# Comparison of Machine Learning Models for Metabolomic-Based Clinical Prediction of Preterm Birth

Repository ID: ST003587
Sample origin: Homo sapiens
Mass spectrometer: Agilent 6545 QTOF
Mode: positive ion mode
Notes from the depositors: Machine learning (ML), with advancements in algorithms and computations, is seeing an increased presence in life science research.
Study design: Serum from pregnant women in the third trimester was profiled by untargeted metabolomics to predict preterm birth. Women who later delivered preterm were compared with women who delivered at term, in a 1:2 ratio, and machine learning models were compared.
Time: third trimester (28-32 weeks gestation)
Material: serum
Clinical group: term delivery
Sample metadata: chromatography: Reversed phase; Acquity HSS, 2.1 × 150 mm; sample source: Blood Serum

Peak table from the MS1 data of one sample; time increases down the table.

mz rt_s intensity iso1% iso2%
159.963 10 4.0e2 - -
184.985 42 4.4e2 - -
161.029 44 4.4e2 - -
74.032 45 9.1e2 - -
74.531 45 6.2e2 - -
126.999 45 1.9e3 - -
168.025 45 1.4e3 - -
68.982 45 1.1e3 - -
91.014 45 2.6e3 - -
157.083 45 1.6e3 - -
66.018 45 1.3e3 - -
82.014 45 6.3e2 - -
149.953 45 4.7e2 - -
93.011 46 6.6e2 - -
223.988 46 6.3e2 - -
128.019 46 4.0e2 - -
309.164 46 1.3e3 - -
116.070 46 8.9e2 - -
295.149 46 5.9e2 - -
146.081 46 5.9e2 - -
133.097 46 1.2e3 - -
198.940 46 5.6e2 - -
156.077 47 1.8e3 - -
220.934 47 1.3e3 - -
204.956 47 8.7e2 - -
169.094 47 1.5e3 - -
288.920 47 1.3e3 - -
272.944 47 1.3e3 - -
310.186 47 6.8e2 - -
243.941 47 6.3e2 - -
340.931 47 5.9e2 - -
176.122 47 5.2e2 - -
356.907 47 4.8e2 - -
212.040 48 6.7e2 - -
408.918 48 6.6e2 - -
424.894 48 6.1e2 - -
463.025 48 5.1e2 - -
447.901 48 4.1e2 - -
544.891 48 4.0e2 - -
189.160 48 2.3e3 - -
327.050 49 2.1e3 - -
259.064 49 9.0e2 - -
287.069 49 7.0e2 - -
531.011 49 4.9e2 - -
177.061 49 8.1e2 - -
608.872 49 5.4e2 - -
744.845 49 4.8e2 - -
355.056 49 4.7e2 - -
427.149 49 4.7e2 - -
244.923 49 4.2e2 - -
178.059 49 4.1e2 - -
200.040 49 8.1e2 - -
940.817 49 6.2e2 - -
395.037 49 4.5e2 - -
974.810 50 2.4e3 11 -
668.867 50 1.4e3 - -
736.855 50 1.3e3 - -
378.899 50 1.3e3 - -
804.841 50 9.7e2 - -
600.880 50 8.6e2 - -
872.828 50 8.5e2 - -
310.912 50 7.1e2 - -
514.873 50 6.4e2 - -
676.859 50 6.3e2 - -
718.835 50 6.1e2 - -
446.886 50 1.1e3 - -
582.860 50 6.2e2 - -
106.951 50 5.5e2 - -
650.848 50 5.2e2 - -
454.202 50 1.6e3 - -
552.039 50 9.1e2 - -
476.183 50 7.9e2 - -
364.052 50 7.7e2 - -
198.974 50 4.9e2 - -
302.073 50 4.1e2 - -
556.858 51 2.3e3 - -
692.833 51 2.3e3 - -
624.845 51 2.2e3 - -
760.819 51 1.7e3 - -
828.806 51 1.1e3 - -
620.026 51 4.2e2 - -
488.870 51 2.7e3 - -
422.880 51 1.1e3 - -
354.893 51 9.8e2 - -
490.868 51 7.9e2 - -
553.167 51 7.7e2 - -
616.812 51 4.9e2 - -
191.040 51 1.4e3 - -
284.909 51 1.2e3 - -
412.852 51 1.0e3 - -
546.829 51 9.4e2 - -
614.816 51 9.1e2 - -
480.839 51 7.8e2 - -
548.826 51 5.2e2 - -
234.894 51 4.4e2 - -
286.906 51 4.1e2 - -
604.787 51 3.9e2 - -
410.854 52 1.3e3 - -
342.867 52 1.1e3 - -
478.842 52 1.1e3 - -
